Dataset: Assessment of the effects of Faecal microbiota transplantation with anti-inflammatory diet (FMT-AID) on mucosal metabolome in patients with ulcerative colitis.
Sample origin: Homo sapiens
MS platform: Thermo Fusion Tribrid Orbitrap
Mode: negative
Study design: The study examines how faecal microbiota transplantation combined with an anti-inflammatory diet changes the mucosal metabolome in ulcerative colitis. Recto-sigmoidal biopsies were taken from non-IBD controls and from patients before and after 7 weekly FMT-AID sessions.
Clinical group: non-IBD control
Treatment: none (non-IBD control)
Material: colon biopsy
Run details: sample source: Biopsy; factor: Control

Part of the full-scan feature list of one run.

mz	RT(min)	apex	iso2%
356.121	3.77	1.5e4	-
411.012	3.77	1.5e4	-
275.880	3.77	1.3e4	-
364.027	3.77	1.2e4	-
199.001	3.77	8.3e3	-
342.106	3.77	8.1e3	-
240.903	3.77	7.2e3	-
173.538	3.80	3.5e4	-
251.079	3.80	1.9e4	-
160.061	3.80	1.7e4	-
534.171	3.80	1.3e4	-
212.998	3.80	1.0e4	-
317.099	3.83	4.0e4	-
315.084	3.83	2.5e4	-
98.964	3.83	1.4e4	-
137.035	3.83	8.6e3	-
114.056	3.83	8.6e3	-
372.106	3.83	6.2e3	-
147.066	3.86	2.2e4	-
471.036	3.86	1.9e4	-
204.957	3.86	7.5e3	-
174.951	3.86	5.8e3	-
182.046	3.89	5.1e4	-
267.067	3.89	4.4e4	-
91.014	3.89	3.7e4	-
479.984	3.89	2.2e4	-
404.052	3.89	1.6e4	-
486.232	3.89	1.1e4	-
610.126	3.89	1.1e4	-
455.011	3.89	1.0e4	-
473.103	3.89	9.7e3	-
274.141	3.89	8.9e3	-
173.008	3.89	8.0e3	-
501.966	3.89	7.7e3	-
541.954	3.89	7.0e3	-
267.065	3.92	8.9e4	-
267.121	3.92	6.5e4	-
468.111	3.92	6.2e4	-
387.023	3.92	6.1e4	-
441.092	3.92	4.4e4	-
673.196	3.92	4.0e4	-
803.236	3.92	3.8e4	-
619.107	3.92	3.4e4	-
267.022	3.92	3.3e4	-
267.063	3.92	3.2e4	-
405.115	3.92	2.1e4	-
267.058	3.92	2.0e4	-
343.090	3.92	1.7e4	-
406.991	3.92	1.5e4	-
443.089	3.92	1.4e4	-
464.098	3.92	1.3e4	-
267.116	3.92	1.1e4	-
523.051	3.92	1.1e4	-
336.058	3.92	1.1e4	-
306.058	3.92	9.8e3	-
503.083	3.92	9.0e3	-
326.057	3.95	1.1e5	-
328.090	3.95	1.0e5	-
350.072	3.95	9.5e4	-
385.009	3.95	7.2e4	-
365.051	3.95	7.1e4	-
173.539	3.95	7.0e4	-
366.999	3.95	5.1e4	-
313.079	3.95	4.9e4	-
325.032	3.95	4.4e4	-
596.171	3.95	4.0e4	-
313.040	3.95	3.9e4	-
572.147	3.95	3.7e4	-
625.124	3.95	3.5e4	-
357.105	3.95	3.4e4	-
380.052	3.95	3.1e4	-
318.061	3.95	2.9e4	-
461.979	3.95	2.6e4	-
571.131	3.95	2.5e4	-
630.132	3.95	2.3e4	-
633.121	3.95	2.3e4	-
66.768	3.95	2.2e4	-
588.066	3.95	2.0e4	-
352.051	3.95	1.7e4	-
283.082	3.95	1.7e4	-
327.029	3.95	1.6e4	-
399.116	3.95	1.4e4	-
351.035	3.95	1.4e4	-
302.136	3.95	1.3e4	-
66.769	3.95	1.2e4	-
458.099	3.95	9.7e3	-
401.967	3.95	9.6e3	-
116.931	3.95	9.4e3	-
410.001	3.95	9.0e3	-
618.191	3.95	8.5e3	-
402.034	3.95	7.6e3	-
293.070	3.95	6.6e3	-
403.049	3.97	9.1e4	-
627.086	3.97	8.0e4	-
267.124	3.97	4.2e4	-
465.019	3.97	3.5e4	-
614.137	3.97	3.2e4	-
345.080	3.97	2.4e4	-
415.004	3.97	2.2e4	-
412.043	3.97	1.6e4	-
427.007	3.97	1.4e4	-
387.032	3.97	1.3e4	-
267.090	3.97	1.3e4	-
489.232	3.97	1.2e4	-
400.020	3.97	1.0e4	-
380.061	3.97	8.7e3	-
87.045	3.97	7.8e3	-
417.000	3.97	7.5e3	-
393.020	3.97	6.6e3	-
235.082	4.00	7.6e4	-
444.137	4.00	3.9e4	-
91.013	4.00	3.4e4	-
412.257	4.00	1.6e4	-
547.120	4.00	1.6e4	-
456.555	4.00	1.2e4	-
533.007	4.00	1.1e4	-
418.060	4.00	1.0e4	-
347.053	4.00	8.4e3	-
379.087	4.00	8.2e3	-
211.001	4.00	8.0e3	-
195.989	4.00	7.2e3	-
400.184	4.00	6.6e3	-
414.044	4.03	4.1e4	-
490.143	4.03	2.8e4	-
265.093	4.03	2.1e4	-
154.975	4.03	1.9e4	-
163.061	4.03	1.0e4	-
472.253	4.03	7.5e3	-
159.103	4.03	6.6e3	-
363.048	4.03	6.1e3	-
384.033	4.06	2.1e4	-
102.019	4.06	1.6e4	-
408.153	4.06	1.4e4	-
697.208	4.06	1.3e4	-
289.886	4.06	1.3e4	-
173.009	4.06	9.4e3	-
527.094	4.09	4.5e4	-
411.189	4.09	3.0e4	-
559.084	4.09	2.1e4	-
547.063	4.09	1.8e4	-
373.100	4.09	1.6e4	-
190.051	4.09	1.6e4	-
467.100	4.09	1.6e4	-
351.132	4.09	1.5e4	-
242.176	4.09	9.5e3	-
238.997	4.09	7.2e3	-
112.051	4.09	6.3e3	-
187.942	4.09	5.9e3	-
475.132	4.12	9.2e4	-
114.934	4.12	6.5e4	-
465.103	4.12	5.0e4	-
335.891	4.12	4.1e4	-
492.122	4.12	3.1e4	-
146.923	4.12	2.6e4	-
207.078	4.12	2.6e4	-
300.120	4.12	2.5e4	-
266.090	4.12	1.9e4	-
565.102	4.12	1.8e4	-
465.174	4.12	1.6e4	-
275.065	4.12	1.5e4	-
528.043	4.12	1.5e4	-
180.053	4.12	1.1e4	-
425.997	4.12	1.0e4	-
272.967	4.12	1.0e4	-
316.888	4.12	8.4e3	-
102.933	4.12	8.1e3	-
150.980	4.12	7.9e3	-
315.084	4.15	8.6e4	-
251.079	4.15	6.0e4	-
303.084	4.15	4.5e4	-
332.074	4.15	3.7e4	-
305.055	4.15	2.9e4	-
257.078	4.15	2.4e4	-
196.986	4.15	2.2e4	-
320.073	4.15	2.1e4	-
137.036	4.15	1.6e4	-
197.057	4.15	1.5e4	-
434.072	4.15	1.5e4	-
260.916	4.15	1.3e4	-
293.055	4.15	1.2e4	-
148.919	4.15	1.1e4	-
208.934	4.15	1.0e4	-
280.938	4.15	9.1e3	-
440.889	4.15	8.4e3	-
291.884	4.15	8.0e3	-
112.023	4.15	7.3e3	-
204.957	4.15	6.9e3	-
174.961	4.15	6.5e3	-
438.163	4.15	6.4e3	-
255.045	4.18	7.5e4	-
185.057	4.18	5.1e4	-
299.032	4.18	3.9e4	-
236.930	4.18	2.0e4	-
378.919	4.18	1.9e4	-
162.933	4.18	1.3e4	-
591.179	4.18	1.3e4	-
226.928	4.18	1.2e4	-
241.892	4.18	1.0e4	-
440.012	4.18	9.5e3	-
375.878	4.18	8.7e3	-
228.960	4.18	7.7e3	-
139.004	4.18	7.5e3	-
199.001	4.18	6.5e3	-
587.126	4.21	8.6e4	-
616.091	4.21	3.6e4	-
154.975	4.21	1.5e4	-
246.968	4.21	1.4e4	-
311.099	4.21	1.4e4	-
325.862	4.21	1.0e4	-
495.185	4.21	7.6e3	-
497.569	4.21	7.5e3	-
160.070	4.21	7.1e3	-
359.853	4.21	6.7e3	-
174.002	4.21	6.3e3	-
388.065	4.24	8.4e4	-
181.037	4.24	6.1e4	-
204.942	4.24	3.1e4	-
347.040	4.24	1.7e4	-
158.941	4.24	1.7e4	-
175.061	4.24	1.0e4	-
73.029	4.24	7.6e3	-
113.061	4.24	7.3e3	-
364.056	4.24	7.3e3	-
248.078	4.24	6.0e3	-
115.040	4.27	6.9e4	-
486.221	4.27	6.6e4	-
331.163	4.27	4.3e4	-
433.123	4.27	3.4e4	-
185.043	4.27	2.0e4	-
328.045	4.27	1.7e4	-
399.200	4.27	1.5e4	-
417.102	4.27	1.2e4	-
142.925	4.27	1.2e4	-
489.572	4.27	1.1e4	-
340.152	4.27	1.0e4	-
85.029	4.27	9.8e3	-
361.173	4.27	8.4e3	-
299.054	4.27	7.2e3	-
91.099	4.27	5.4e3	-
277.087	4.30	6.0e4	-
90.994	4.30	4.3e4	-
161.936	4.30	4.0e4	-
138.980	4.30	3.0e4	-
279.099	4.30	2.4e4	-
400.111	4.30	1.8e4	-
88.004	4.30	1.2e4	-
357.178	4.30	1.1e4	-
753.282	4.30	1.1e4	-
265.120	4.30	9.3e3	-
497.992	4.30	8.8e3	-
294.984	4.30	7.3e3	-
96.949	4.30	6.5e3	-
261.055	4.33	9.2e4	-
354.106	4.33	4.6e4	-
351.056	4.33	3.9e4	-
355.125	4.33	3.2e4	-
633.087	4.33	3.0e4	-
446.142	4.33	2.6e4	-
154.975	4.33	2.0e4	-
205.035	4.33	1.7e4	-
591.221	4.33	1.7e4	-
426.069	4.33	1.6e4	-
344.040	4.33	1.4e4	-
187.061	4.33	1.3e4	-
329.183	4.33	1.2e4	-
306.999	4.33	1.1e4	-
472.970	4.33	1.0e4	-
479.190	4.33	1.0e4	-
184.993	4.33	9.9e3	-
197.068	4.33	9.8e3	-
216.909	4.33	9.5e3	-
116.914	4.33	8.9e3	-
298.966	4.33	7.2e3	-
112.972	4.33	7.1e3	-
245.114	4.36	8.9e4	-
593.147	4.36	6.9e4	-
238.913	4.36	3.3e4	-
310.002	4.36	3.3e4	-
138.987	4.36	3.2e4	-
263.997	4.36	2.7e4	-
360.072	4.36	2.5e4	-
246.994	4.36	2.3e4	-
445.120	4.36	2.2e4	-
480.030	4.36	2.2e4	-
337.045	4.36	2.1e4	-
422.987	4.36	2.1e4	-
249.049	4.36	2.0e4	-
213.125	4.36	1.9e4	-
712.221	4.36	1.9e4	-
220.007	4.36	1.8e4	-
351.005	4.36	1.8e4	-
147.045	4.36	1.7e4	-
265.004	4.36	1.7e4	-
278.052	4.36	1.7e4	-
496.055	4.36	1.4e4	-
395.157	4.36	1.4e4	-
158.046	4.36	1.3e4	-
427.136	4.36	9.7e3	-
232.945	4.36	9.1e3	-
180.067	4.36	8.8e3	-
137.991	4.36	7.0e3	-
627.123	4.36	6.9e3	-
164.895	4.36	6.3e3	-
158.893	4.36	6.2e3	-
355.000	4.39	8.2e4	-
428.068	4.39	8.2e4	-
362.017	4.39	7.8e4	-
300.047	4.39	7.0e4	-
312.003	4.39	4.0e4	-
165.042	4.39	3.8e4	-
431.076	4.39	3.7e4	-
542.061	4.39	2.4e4	-
368.034	4.39	2.3e4	-
360.956	4.39	1.8e4	-
166.999	4.39	1.6e4	-
460.108	4.39	1.6e4	-
318.010	4.39	1.5e4	-
313.998	4.39	1.5e4	-
402.976	4.39	1.3e4	-
436.022	4.39	1.2e4	-
423.988	4.39	1.1e4	-
353.020	4.39	1.1e4	-
410.047	4.39	1.0e4	-
316.152	4.39	9.7e3	-
499.064	4.39	9.7e3	-
151.026	4.39	9.3e3	-
237.917	4.39	9.2e3	-
146.046	4.39	9.0e3	-
472.078	4.39	9.0e3	-
163.025	4.39	8.8e3	-
298.070	4.42	7.1e4	-
399.151	4.42	3.3e4	-
497.102	4.42	3.2e4	-
430.005	4.42	2.8e4	-
300.182	4.42	2.3e4	-
404.982	4.42	2.3e4	-
126.031	4.42	2.2e4	-
376.119	4.42	2.1e4	-
414.200	4.42	2.0e4	-
376.982	4.42	2.0e4	-
460.242	4.42	2.0e4	-
358.977	4.42	1.7e4	-
192.034	4.42	1.3e4	-
173.009	4.42	1.2e4	-
623.243	4.42	1.0e4	-
173.045	4.42	8.0e3	-
112.040	4.45	3.1e4	-
244.130	4.45	2.4e4	-
296.100	4.45	2.1e4	-
656.326	4.45	1.5e4	-
437.583	4.45	1.4e4	-
418.195	4.45	1.3e4	-
358.174	4.45	1.3e4	-
609.108	4.45	1.2e4	-
379.990	4.45	1.1e4	-
561.169	4.45	1.1e4	-
680.265	4.45	8.6e3	-
133.031	4.45	7.5e3	-
192.014	4.45	7.4e3	-
114.056	4.45	7.0e3	-
320.074	4.45	6.9e3	-
132.012	4.45	6.6e3	-
91.013	4.48	3.6e4	-
217.119	4.48	2.1e4	-
405.036	4.51	9.9e4	-
366.131	4.51	8.5e4	-
422.026	4.51	7.4e4	-
265.083	4.51	6.8e4	-
395.007	4.51	3.4e4	-
196.986	4.51	2.5e4	-
418.014	4.51	1.6e4	-
258.005	4.51	1.3e4	-
274.996	4.51	9.6e3	-
208.933	4.51	7.6e3	-
542.258	4.51	7.0e3	-
476.093	4.54	5.0e4	-
470.226	4.54	3.9e4	-
141.019	4.54	1.3e4	-
389.069	4.54	1.2e4	-
302.118	4.54	8.6e3	-
172.061	4.54	6.4e3	-
161.894	4.54	6.1e3	-
159.939	4.57	8.2e4	-
287.089	4.57	8.2e4	-
231.045	4.57	4.7e4	-
294.085	4.57	3.8e4	-
304.079	4.57	2.9e4	-
673.080	4.57	2.8e4	-
167.035	4.57	2.7e4	-
277.060	4.57	2.4e4	-
402.200	4.57	2.3e4	-
241.083	4.57	2.1e4	-
246.098	4.57	2.0e4	-
222.985	4.57	1.6e4	-
96.961	4.57	1.5e4	-
154.975	4.57	1.5e4	-
414.272	4.57	1.4e4	-
275.919	4.57	1.4e4	-
162.934	4.57	1.3e4	-
238.997	4.57	8.9e3	-
